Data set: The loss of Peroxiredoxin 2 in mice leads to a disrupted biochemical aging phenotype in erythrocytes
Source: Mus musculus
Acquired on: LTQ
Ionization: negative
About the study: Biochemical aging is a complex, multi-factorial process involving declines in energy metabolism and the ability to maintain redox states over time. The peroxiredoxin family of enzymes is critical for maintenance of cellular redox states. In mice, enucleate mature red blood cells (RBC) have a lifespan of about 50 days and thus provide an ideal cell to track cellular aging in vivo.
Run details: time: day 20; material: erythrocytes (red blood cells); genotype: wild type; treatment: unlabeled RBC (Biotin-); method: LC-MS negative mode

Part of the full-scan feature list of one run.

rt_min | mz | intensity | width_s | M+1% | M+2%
4.25 | 396.2 | 1.9e3 | 11 | - | -
4.25 | 484.4 | 1.3e3 | 4 | - | -
4.25 | 523.0 | 1.2e3 | 4 | - | -
4.25 | 350.1 | 1.1e3 | 8 | - | -
4.25 | 348.2 | 1.1e3 | 6 | - | -
4.25 | 588.5 | 1.0e3 | 3 | - | -
4.25 | 474.8 | 9.9e2 | 4 | - | -
4.25 | 310.4 | 9.8e2 | 7 | - | -
4.25 | 398.9 | 9.7e2 | 4 | - | -
4.27 | 404.6 | 1.7e3 | 2 | - | -
4.27 | 429.0 | 1.1e3 | 4 | - | -
4.27 | 253.2 | 1.2e4 | 2 | - | -
4.27 | 506.8 | 1.5e3 | 2 | - | -
4.27 | 462.6 | 1.4e3 | 8 | - | -
4.27 | 427.2 | 1.3e3 | 4 | - | -
4.27 | 336.9 | 1.2e3 | 10 | - | -
4.27 | 409.0 | 1.0e3 | 5 | - | -
4.27 | 458.3 | 1.0e3 | 4 | - | -
4.27 | 430.4 | 9.5e2 | 8 | - | -
4.28 | 267.0 | 2.1e3 | 5 | - | -
4.28 | 480.4 | 1.3e3 | 1 | - | -
4.28 | 472.7 | 1.2e3 | 2 | - | -
4.28 | 353.1 | 1.2e3 | 10 | - | -
4.28 | 538.2 | 1.1e3 | 2 | - | -
4.28 | 451.8 | 1.1e3 | 3 | - | -
4.28 | 574.5 | 1.0e3 | 1 | - | -
4.28 | 485.7 | 1.0e3 | 3 | - | -
4.28 | 382.7 | 9.7e2 | 9 | - | -
4.29 | 197.1 | 4.6e3 | 3 | - | -
4.29 | 314.6 | 1.7e3 | 13 | - | -
4.29 | 327.7 | 1.4e3 | 4 | - | -
4.29 | 303.7 | 1.1e3 | 3 | - | -
4.29 | 379.9 | 9.2e2 | 4 | - | -
4.30 | 502.5 | 2.1e3 | 4 | - | -
4.30 | 326.5 | 1.4e3 | 17 | - | -
4.30 | 476.6 | 1.4e3 | 3 | - | -
4.30 | 446.6 | 1.3e3 | 5 | - | -
4.30 | 432.5 | 1.1e3 | 5 | - | -
4.30 | 434.5 | 1.1e3 | 4 | - | -
4.30 | 643.2 | 1.1e3 | 3 | - | -
4.30 | 381.6 | 1.0e3 | 3 | - | -
4.30 | 606.5 | 1.0e3 | 2 | - | -
4.30 | 379.5 | 9.8e2 | 4 | - | -
4.30 | 416.8 | 1.7e3 | 10 | - | -
4.30 | 441.7 | 1.4e3 | 3 | - | -
4.30 | 409.6 | 1.3e3 | 6 | - | -
4.30 | 436.7 | 1.2e3 | 7 | - | -
4.30 | 514.3 | 1.2e3 | 4 | - | -
4.30 | 454.3 | 1.1e3 | 5 | - | -
4.30 | 289.0 | 1.1e3 | 2 | - | -
4.30 | 431.5 | 1.1e3 | 7 | - | -
4.30 | 612.7 | 1.0e3 | 5 | - | -
4.31 | 191.1 | 1.8e3 | 5 | - | -
4.31 | 274.1 | 1.3e3 | 3 | - | -
4.31 | 335.5 | 1.1e3 | 4 | - | -
4.31 | 425.6 | 1.1e3 | 3 | - | -
4.31 | 387.2 | 9.7e2 | 4 | - | -
4.31 | 461.6 | 9.6e2 | 3 | - | -
4.32 | 127.2 | 4.1e3 | 7 | - | -
4.32 | 495.7 | 1.5e3 | 5 | - | -
4.32 | 546.1 | 1.4e3 | 3 | - | -
4.32 | 331.5 | 1.2e3 | 14 | - | -
4.32 | 374.5 | 1.2e3 | 3 | - | -
4.33 | 396.6 | 1.6e3 | 6 | - | -
4.33 | 365.3 | 1.3e3 | 4 | - | -
4.33 | 458.8 | 1.2e3 | 3 | - | -
4.33 | 476.0 | 1.1e3 | 1 | - | -
4.33 | 431.0 | 1.1e3 | 5 | - | -
4.33 | 291.1 | 9.5e2 | 3 | - | -
4.33 | 345.7 | 1.2e3 | 5 | - | -
4.33 | 384.7 | 1.2e3 | 11 | - | -
4.33 | 296.4 | 1.0e3 | 9 | - | -
4.33 | 597.6 | 9.6e2 | 2 | - | -
4.34 | 416.2 | 3.6e3 | 3 | - | -
4.34 | 286.7 | 2.6e3 | 13 | - | -
4.34 | 429.5 | 1.6e3 | 5 | - | -
4.34 | 304.9 | 1.0e3 | 3 | - | -
4.34 | 365.7 | 9.6e2 | 8 | - | -
4.35 | 272.8 | 2.4e3 | 16 | - | -
4.35 | 417.3 | 2.2e3 | 7 | - | -
4.35 | 559.9 | 2.1e3 | 5 | - | -
4.35 | 242.2 | 2.0e3 | 10 | - | -
4.35 | 482.6 | 1.2e3 | 3 | - | -
4.35 | 464.6 | 9.5e2 | 5 | - | -
4.36 | 373.4 | 1.9e3 | 6 | - | -
4.36 | 460.5 | 1.4e3 | 8 | - | -
4.36 | 433.9 | 9.9e2 | 3 | - | -
4.36 | 544.2 | 9.5e2 | 2 | - | -
4.36 | 405.2 | 9.3e2 | 2 | - | -
4.36 | 553.6 | 9.1e2 | 3 | - | -
4.36 | 789.7 | 1.1e3 | 3 | - | -
4.36 | 462.1 | 1.1e3 | 5 | - | -
4.36 | 457.0 | 1.1e3 | 5 | - | -
4.36 | 398.8 | 1.0e3 | 7 | - | -
4.36 | 497.0 | 9.3e2 | 2 | - | -
4.37 | 944.3 | 2.4e3 | 2 | 26 | -
4.37 | 248.2 | 2.1e3 | 2 | - | -
4.37 | 286.3 | 1.9e3 | 5 | - | -
4.37 | 313.4 | 1.5e3 | 7 | - | -
4.37 | 639.2 | 1.5e3 | 3 | - | -
